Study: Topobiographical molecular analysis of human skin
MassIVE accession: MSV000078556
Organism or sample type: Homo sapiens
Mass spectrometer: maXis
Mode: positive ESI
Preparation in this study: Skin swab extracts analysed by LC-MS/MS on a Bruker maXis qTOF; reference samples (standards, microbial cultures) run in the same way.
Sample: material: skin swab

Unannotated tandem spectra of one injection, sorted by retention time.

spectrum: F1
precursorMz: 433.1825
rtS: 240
mz_array: [111.0431, 113.0577, 123.0769, 127.0739, 155.0693, 156.0695, 173.0812, 174.0817, 217.1053, 261.1284, 371.1737, 377.0766, 389.1770, 390.1858]
intensity_array: [346, 113, 111, 216, 1000, 88, 187, 72, 315, 132, 70, 84, 461, 113]

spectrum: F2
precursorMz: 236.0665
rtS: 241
mz_array: [105.0309, 116.0449, 120.9948, 121.0932, 155.0695, 163.0270, 163.0726, 181.0401, 182.1046, 214.0808, 216.0999, 217.1054, 218.1066, 234.0812]
intensity_array: [866, 232, 348, 268, 268, 455, 1000, 241, 268, 250, 241, 393, 295, 295]

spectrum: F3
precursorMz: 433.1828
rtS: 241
mz_array: [99.0433, 101.0581, 111.0423, 113.0581, 127.0722, 155.0689, 156.0721, 173.0790, 174.0823, 217.1063, 261.1318, 345.1513, 389.1782, 390.1836]
intensity_array: [98, 81, 362, 178, 158, 1000, 222, 196, 94, 438, 89, 118, 622, 143]

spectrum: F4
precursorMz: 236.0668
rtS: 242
mz_array: [105.0343, 113.0595, 117.0896, 120.9903, 139.0710, 145.0119, 146.0424, 155.0679, 163.0245, 163.0735, 174.0894, 203.1252, 214.0861, 219.1504]
intensity_array: [201, 85, 136, 78, 88, 82, 102, 112, 78, 1000, 85, 85, 92, 143]

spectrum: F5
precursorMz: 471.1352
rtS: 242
mz_array: [116.0526, 172.1132, 173.1184, 192.0702, 226.0972, 241.2023, 245.1366, 261.1039, 309.0736, 353.1535, 403.1751, 406.1705, 453.3410, 469.1215]
intensity_array: [518, 1000, 494, 259, 284, 271, 284, 321, 309, 321, 259, 333, 271, 296]

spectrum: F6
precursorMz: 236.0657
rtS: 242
mz_array: [105.0322, 109.1014, 113.0997, 117.0900, 121.1041, 123.0063, 155.0650, 159.0366, 163.0742, 181.0410, 196.0057, 201.1749, 219.1424, 234.0903]
intensity_array: [400, 58, 58, 234, 51, 74, 54, 54, 1000, 54, 62, 65, 58, 92]

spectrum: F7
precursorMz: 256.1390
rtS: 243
mz_array: [103.0734, 105.0317, 111.1188, 117.0892, 119.0823, 123.1144, 125.0931, 146.1026, 163.0742, 164.0777, 177.0665, 190.0368, 219.2005, 237.2205]
intensity_array: [62, 207, 45, 129, 38, 46, 38, 40, 1000, 212, 41, 43, 61, 61]

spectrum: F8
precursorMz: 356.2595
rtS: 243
mz_array: [105.0306, 109.0097, 116.0514, 135.9983, 140.9807, 152.0128, 163.0750, 186.0031, 222.0542, 236.0803, 237.0888, 291.0433, 293.0402, 310.1759]
intensity_array: [692, 1000, 585, 369, 615, 739, 539, 554, 415, 662, 415, 800, 539, 385]

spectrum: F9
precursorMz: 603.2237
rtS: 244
mz_array: [191.1016, 261.1069, 262.1054, 285.9846, 288.9645, 310.1093, 365.1342, 366.1411, 367.1393, 396.9836, 429.0208, 434.1648, 487.1061, 579.4312]
intensity_array: [34, 259, 37, 38, 40, 35, 1000, 299, 80, 35, 32, 43, 34, 46]

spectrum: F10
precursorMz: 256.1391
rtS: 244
mz_array: [95.0832, 105.0331, 106.0344, 107.0881, 117.0892, 163.0748, 164.0785, 187.1714, 197.0900, 198.1100, 200.1412, 219.2074, 233.9825, 239.1302]
intensity_array: [121, 214, 84, 63, 121, 1000, 137, 71, 66, 63, 61, 113, 61, 106]

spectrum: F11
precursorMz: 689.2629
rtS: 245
mz_array: [109.0620, 124.1113, 173.0759, 180.1006, 213.1639, 323.1024, 337.0978, 349.1859, 365.1417, 383.2480, 385.1537, 411.1750, 502.1040, 687.4885]
intensity_array: [767, 511, 1000, 535, 535, 558, 628, 628, 581, 535, 558, 651, 581, 605]

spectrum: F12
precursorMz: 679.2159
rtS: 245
mz_array: [121.0998, 241.1315, 261.1119, 323.1847, 335.2109, 337.1007, 337.1539, 338.1068, 365.1337, 366.1355, 473.3043, 497.2155, 591.9462, 657.2185]
intensity_array: [43, 43, 59, 43, 41, 434, 66, 157, 1000, 105, 48, 44, 43, 43]

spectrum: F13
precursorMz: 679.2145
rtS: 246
mz_array: [106.0333, 116.0643, 155.0665, 173.0768, 261.1054, 323.1777, 337.1032, 338.1060, 365.1344, 366.1403, 433.2047, 477.2228, 489.0128, 623.3690]
intensity_array: [78, 51, 103, 78, 66, 54, 605, 167, 1000, 284, 89, 49, 49, 53]

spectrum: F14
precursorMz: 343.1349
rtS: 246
mz_array: [105.0322, 106.0377, 107.9665, 109.1015, 111.0749, 116.0515, 149.0541, 163.0737, 164.0782, 195.1328, 206.1002, 253.2022, 261.1121, 275.2049]
intensity_array: [452, 33, 67, 50, 50, 45, 50, 1000, 163, 50, 50, 48, 50, 62]

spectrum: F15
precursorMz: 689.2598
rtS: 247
mz_array: [105.0692, 129.0795, 173.0760, 194.1149, 207.1147, 211.1427, 217.1154, 315.1929, 377.1966, 393.2415, 504.2896, 527.5176, 528.1115, 631.0869]
intensity_array: [1000, 714, 800, 657, 686, 657, 829, 743, 657, 657, 714, 885, 714, 771]

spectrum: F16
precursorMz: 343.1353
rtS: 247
mz_array: [105.0321, 106.0349, 110.1048, 163.0735, 164.0771, 191.8859, 218.0157, 229.0773, 259.2552, 267.1446, 281.1038, 287.1595, 322.0599, 332.0915]
intensity_array: [435, 65, 73, 1000, 166, 68, 60, 60, 62, 62, 60, 68, 65, 60]

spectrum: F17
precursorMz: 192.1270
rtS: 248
mz_array: [113.0554, 119.0487, 120.0463, 127.1083, 134.0652, 135.1140, 139.9824, 147.1161, 149.9973, 154.9415, 159.0643, 165.0038, 167.9769, 190.1266]
intensity_array: [185, 1000, 218, 277, 210, 319, 185, 185, 193, 193, 218, 193, 277, 756]

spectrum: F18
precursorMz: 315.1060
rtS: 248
mz_array: [100.0739, 105.0320, 130.8314, 149.0588, 150.0605, 181.1535, 184.9760, 233.0773, 247.0957, 249.0136, 254.2536, 261.1795, 265.1854, 277.2120]
intensity_array: [64, 305, 56, 1000, 168, 53, 59, 53, 59, 66, 53, 99, 66, 61]

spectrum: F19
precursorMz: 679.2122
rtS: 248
mz_array: [123.0792, 127.1083, 164.0790, 165.0728, 337.1036, 338.1068, 339.1136, 365.1333, 366.1349, 367.1465, 501.5921, 534.6469, 546.6708, 615.8120]
intensity_array: [108, 41, 78, 43, 613, 135, 43, 1000, 266, 50, 46, 48, 43, 43]

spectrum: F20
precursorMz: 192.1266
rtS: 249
mz_array: [91.0532, 92.9460, 105.9657, 110.0150, 115.0747, 119.0480, 119.0888, 120.0533, 120.0867, 128.0154, 132.0486, 169.9669, 190.0916, 190.1220]
intensity_array: [379, 153, 169, 201, 226, 1000, 193, 347, 169, 177, 169, 153, 169, 177]

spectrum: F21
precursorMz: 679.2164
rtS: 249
mz_array: [174.1106, 222.1596, 257.1785, 325.2108, 326.7076, 337.1023, 338.1053, 365.1337, 366.1374, 367.1488, 381.2267, 416.1934, 435.2759, 542.3143]
intensity_array: [48, 57, 59, 61, 61, 655, 162, 1000, 363, 59, 61, 48, 55, 55]

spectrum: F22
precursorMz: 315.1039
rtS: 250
mz_array: [105.0323, 106.0322, 109.1098, 119.0844, 135.1162, 147.0582, 149.0588, 150.0623, 155.0899, 163.0761, 171.1041, 193.1161, 195.0910, 255.0022]
intensity_array: [478, 63, 63, 61, 63, 61, 1000, 182, 69, 55, 63, 63, 63, 58]

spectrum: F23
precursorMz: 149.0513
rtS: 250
mz_array: [105.0321, 106.0365, 109.0640, 116.0492, 117.0580, 128.9461, 130.0067, 131.0838, 132.0531, 133.0992, 137.0527, 147.0388, 147.0798]
intensity_array: [1000, 289, 187, 187, 187, 164, 156, 148, 227, 156, 227, 148, 164]

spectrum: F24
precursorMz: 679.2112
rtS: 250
mz_array: [91.0505, 105.0284, 149.0612, 288.2552, 337.1032, 338.1046, 339.1133, 365.1325, 366.1368, 367.1386, 506.1884, 508.2616, 588.5936, 676.6878]
intensity_array: [47, 70, 49, 44, 627, 151, 75, 1000, 217, 63, 44, 47, 46, 49]

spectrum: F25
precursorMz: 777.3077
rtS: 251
mz_array: [148.0822, 175.1115, 183.1066, 193.0994, 231.1053, 235.1243, 249.0432, 343.0752, 365.0854, 386.1374, 449.1306, 593.0880, 614.0021, 696.7723]
intensity_array: [786, 750, 1000, 750, 857, 822, 893, 857, 822, 822, 786, 929, 893, 893]

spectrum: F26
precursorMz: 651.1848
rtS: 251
mz_array: [108.0449, 133.0809, 147.0123, 149.0539, 150.0654, 326.8692, 337.1027, 338.1070, 377.2387, 402.2497, 406.1509, 479.3093, 552.6880, 559.3217]
intensity_array: [48, 58, 58, 50, 53, 58, 1000, 338, 50, 53, 53, 50, 50, 58]

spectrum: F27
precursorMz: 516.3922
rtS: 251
mz_array: [105.0365, 115.0201, 143.0151, 144.0152, 145.0118, 161.0269, 172.1117, 173.0758, 222.0114, 329.2117, 329.8920, 330.2106, 331.2159, 414.9003]
intensity_array: [67, 120, 1000, 168, 126, 260, 221, 115, 67, 580, 62, 87, 118, 62]

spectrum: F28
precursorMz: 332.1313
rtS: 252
mz_array: [105.0324, 106.0363, 109.0973, 137.0597, 149.0581, 150.0629, 151.0632, 161.1270, 199.1552, 213.0246, 277.1839, 295.1825, 296.2389, 315.2302]
intensity_array: [327, 64, 37, 32, 1000, 123, 30, 30, 37, 36, 33, 51, 33, 32]

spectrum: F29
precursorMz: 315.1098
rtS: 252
mz_array: [105.0323, 106.0362, 149.0587, 150.0619, 177.0929, 180.1780, 181.0811, 198.9673, 225.0493, 237.1837, 242.1576, 251.0365, 271.9164, 293.0889]
intensity_array: [264, 50, 1000, 122, 41, 39, 47, 41, 39, 39, 39, 39, 41, 39]

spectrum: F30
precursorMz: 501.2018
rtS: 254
mz_array: [147.0412, 163.1064, 184.0305, 222.0913, 236.9600, 241.1251, 245.0930, 261.1088, 292.1670, 341.6551, 365.1375, 433.2578, 446.2740, 499.2165]
intensity_array: [455, 636, 477, 523, 455, 523, 636, 1000, 614, 500, 682, 500, 545, 682]
